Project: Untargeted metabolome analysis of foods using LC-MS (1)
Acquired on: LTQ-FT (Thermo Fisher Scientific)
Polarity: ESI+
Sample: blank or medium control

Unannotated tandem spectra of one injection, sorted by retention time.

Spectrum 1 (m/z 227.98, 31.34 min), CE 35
• 184.30 → 30
• 186.84 → 999
• 211.24 → 57

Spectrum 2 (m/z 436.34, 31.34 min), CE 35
• 292.99 → 105
• 297.32 → 999
• 391.21 → 134
• 392.20 → 234
• 419.15 → 371

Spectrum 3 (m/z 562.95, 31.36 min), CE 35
• 207.20 → 665
• 428.33 → 999
• 519.11 → 247
• 544.80 → 307

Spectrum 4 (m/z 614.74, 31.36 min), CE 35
• 171.35 → 453
• 480.73 → 999
• 597.19 → 688

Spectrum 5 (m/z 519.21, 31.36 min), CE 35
• 423.60 → 346
• 477.18 → 460
• 501.14 → 999

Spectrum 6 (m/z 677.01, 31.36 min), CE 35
• 618.61 → 999

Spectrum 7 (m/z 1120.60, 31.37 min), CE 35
• 346.19 → 686
• 465.98 → 669
• 779.41 → 999

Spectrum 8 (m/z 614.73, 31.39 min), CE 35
• 188.15 → 570
• 357.27 → 579
• 597.28 → 999

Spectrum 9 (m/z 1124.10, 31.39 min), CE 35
• 299.29 → 999
• 902.41 → 340

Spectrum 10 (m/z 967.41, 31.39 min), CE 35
• 584.07 → 735
• 841.78 → 488
• 948.75 → 999

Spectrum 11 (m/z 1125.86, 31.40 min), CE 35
• 824.54 → 999

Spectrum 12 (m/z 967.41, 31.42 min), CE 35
• 345.25 → 822
• 587.24 → 999
• 752.16 → 379
• 945.04 → 748

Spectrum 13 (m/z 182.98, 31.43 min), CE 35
• 121.11 → 26
• 124.77 → 28
• 138.99 → 54
• 141.88 → 999
• 152.93 → 25
• 159.44 → 18
• 171.57 → 40

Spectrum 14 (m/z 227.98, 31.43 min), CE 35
• 108.87 → 23
• 120.13 → 24
• 122.06 → 15
• 186.89 → 999
• 204.20 → 17
• 210.70 → 24

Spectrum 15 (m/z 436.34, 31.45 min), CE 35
• 139.18 → 16
• 148.81 → 22
• 167.00 → 18
• 260.89 → 44
• 269.14 → 18
• 278.89 → 18
• 293.11 → 18
• 374.96 → 30
• 390.98 → 999
• 391.60 → 43
• 400.39 → 11
• 427.10 → 84

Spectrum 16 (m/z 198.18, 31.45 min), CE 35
• 57.99 → 124
• 66.96 → 302
• 68.88 → 305
• 70.91 → 114
• 81.00 → 248
• 82.96 → 999
• 85.88 → 144
• 92.96 → 396
• 95.37 → 134
• 96.96 → 972
• 100.19 → 255
• 107.11 → 536
• 111.07 → 184
• 113.97 → 425
• 121.04 → 110
• 123.12 → 161
• 123.90 → 128
• 125.02 → 608
• 156.10 → 262
• 156.82 → 687
• 179.81 → 277
• 180.81 → 285

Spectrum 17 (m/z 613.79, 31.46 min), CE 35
• 492.54 → 999
• 499.43 → 208
• 557.80 → 433
• 570.11 → 264
• 595.14 → 461
• 602.23 → 404

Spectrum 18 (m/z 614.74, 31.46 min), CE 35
• 543.90 → 369
• 549.91 → 999

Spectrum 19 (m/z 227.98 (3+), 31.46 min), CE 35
• 94.98 → 51
• 101.84 → 89
• 106.86 → 47
• 186.84 → 999
• 551.82 → 79
• 618.37 → 37

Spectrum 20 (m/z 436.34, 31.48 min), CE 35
• 366.87 → 68
• 391.14 → 999

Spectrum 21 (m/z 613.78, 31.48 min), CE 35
• 455.55 → 400
• 530.62 → 201
• 545.98 → 214
• 595.00 → 654
• 596.38 → 115
• 605.03 → 999

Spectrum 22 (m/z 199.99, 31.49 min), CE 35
• 90.94 → 96
• 96.85 → 68
• 128.13 → 57
• 156.15 → 105
• 158.93 → 999
• 182.23 → 40

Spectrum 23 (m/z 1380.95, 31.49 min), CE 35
• 425.53 → 254
• 988.78 → 546
• 1154.95 → 999
• 1224.85 → 505

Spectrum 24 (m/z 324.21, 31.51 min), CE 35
• 180.27 → 10
• 212.14 → 18
• 268.17 → 999

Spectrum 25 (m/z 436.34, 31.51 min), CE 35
• 167.03 → 79
• 278.92 → 110
• 390.24 → 73
• 391.35 → 999
• 394.87 → 60

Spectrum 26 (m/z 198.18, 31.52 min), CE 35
• 67.13 → 224
• 68.95 → 422
• 71.96 → 184
• 78.98 → 165
• 83.07 → 233
• 84.89 → 382
• 92.83 → 392
• 95.03 → 624
• 96.95 → 267
• 100.00 → 454
• 106.80 → 999
• 111.12 → 384
• 113.03 → 78
• 113.99 → 225
• 121.03 → 324
• 128.09 → 329
• 136.80 → 78
• 138.80 → 168
• 141.99 → 85
• 156.91 → 228
• 168.12 → 314
• 179.90 → 87

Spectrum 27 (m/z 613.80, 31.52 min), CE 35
• 342.32 → 349
• 567.89 → 738
• 585.70 → 999

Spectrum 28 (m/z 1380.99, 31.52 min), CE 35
• 568.39 → 700
• 775.61 → 530
• 970.17 → 827
• 1173.89 → 999

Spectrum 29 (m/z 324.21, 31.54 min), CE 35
• 212.23 → 41
• 268.21 → 999
• 308.28 → 20

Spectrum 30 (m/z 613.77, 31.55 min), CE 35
• 286.79 → 997
• 513.85 → 999
• 582.58 → 886

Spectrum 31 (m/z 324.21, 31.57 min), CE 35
• 212.14 → 23
• 268.26 → 999
• 279.03 → 12

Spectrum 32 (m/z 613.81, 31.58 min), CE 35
• 595.55 → 999

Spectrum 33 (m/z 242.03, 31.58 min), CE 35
• 195.99 → 115
• 200.86 → 999
• 224.12 → 370

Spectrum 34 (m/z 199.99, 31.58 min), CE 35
• 87.98 → 37
• 156.01 → 54
• 159.00 → 999
• 172.04 → 62

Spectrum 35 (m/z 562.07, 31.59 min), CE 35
• 550.63 → 999

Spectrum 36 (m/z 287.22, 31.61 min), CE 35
• 139.42 → 431
• 174.26 → 418
• 198.81 → 914
• 246.00 → 999
• 251.03 → 986
• 269.55 → 457

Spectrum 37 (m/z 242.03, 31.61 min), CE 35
• 172.31 → 201
• 200.85 → 999
• 224.31 → 599

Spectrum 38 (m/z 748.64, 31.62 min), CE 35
• 730.88 → 999

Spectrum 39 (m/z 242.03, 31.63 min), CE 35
• 115.21 → 89
• 200.03 → 70
• 201.03 → 999

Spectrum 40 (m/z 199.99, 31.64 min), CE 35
• 70.91 → 24
• 83.91 → 15
• 110.99 → 26
• 155.80 → 31
• 158.94 → 999
• 164.23 → 20
• 182.16 → 11
• 200.12 → 20

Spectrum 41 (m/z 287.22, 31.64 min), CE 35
• 241.18 → 999
• 246.21 → 333
• 268.94 → 432

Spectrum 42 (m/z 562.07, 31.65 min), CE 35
• 515.73 → 999

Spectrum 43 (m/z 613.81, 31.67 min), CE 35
• 371.11 → 570
• 454.65 → 192
• 496.37 → 318
• 552.74 → 350
• 595.80 → 999

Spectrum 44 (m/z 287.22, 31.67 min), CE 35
• 118.79 → 213
• 168.79 → 425
• 175.14 → 175
• 213.16 → 470
• 223.02 → 999
• 224.89 → 127
• 268.86 → 360

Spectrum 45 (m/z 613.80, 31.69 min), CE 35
• 510.85 → 999
• 596.35 → 779

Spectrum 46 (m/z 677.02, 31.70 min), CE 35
• 388.98 → 999

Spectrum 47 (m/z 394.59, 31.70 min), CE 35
• 253.33 → 999
• 349.48 → 627
• 353.41 → 738

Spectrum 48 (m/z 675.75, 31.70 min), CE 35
• 462.39 → 505
• 611.10 → 999
• 634.83 → 289

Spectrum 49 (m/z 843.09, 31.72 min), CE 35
• 843.03 → 999

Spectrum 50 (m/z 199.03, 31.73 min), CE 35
• 69.05 → 92
• 69.87 → 350
• 78.74 → 464
• 83.82 → 301
• 84.60 → 208
• 86.03 → 409
• 87.06 → 159
• 93.13 → 148
• 95.19 → 172
• 97.96 → 730
• 99.00 → 59
• 106.83 → 246
• 110.72 → 318
• 113.98 → 184
• 120.36 → 172
• 128.15 → 278
• 138.98 → 150
• 156.19 → 180
• 158.03 → 999
• 164.14 → 265
• 171.13 → 435
• 181.70 → 953

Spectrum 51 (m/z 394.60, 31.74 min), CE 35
• 168.93 → 386
• 254.29 → 999
• 282.28 → 792
• 293.42 → 803
• 324.41 → 885
• 339.05 → 603
• 353.29 → 443
• 354.05 → 532
• 375.88 → 269
• 376.66 → 589

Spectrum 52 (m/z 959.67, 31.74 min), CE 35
• 460.81 → 373
• 650.79 → 577
• 912.57 → 835
• 931.42 → 999
• 953.43 → 554

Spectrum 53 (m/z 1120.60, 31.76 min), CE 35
• 446.00 → 999

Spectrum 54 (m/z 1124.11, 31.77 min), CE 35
• 880.25 → 999

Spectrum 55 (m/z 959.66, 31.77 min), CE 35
• 367.01 → 135
• 512.31 → 220
• 589.88 → 355
• 898.51 → 999

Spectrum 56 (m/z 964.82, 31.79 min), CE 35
• 600.11 → 455
• 755.89 → 999

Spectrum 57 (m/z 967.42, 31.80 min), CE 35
• 367.57 → 999
• 909.43 → 536
• 928.41 → 534

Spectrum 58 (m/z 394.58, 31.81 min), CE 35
• 219.33 → 999
• 293.37 → 544
• 303.09 → 634

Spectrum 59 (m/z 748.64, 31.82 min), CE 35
• 435.05 → 390
• 731.51 → 999

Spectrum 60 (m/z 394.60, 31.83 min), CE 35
• 204.90 → 438
• 208.92 → 405
• 251.87 → 999
• 353.22 → 777
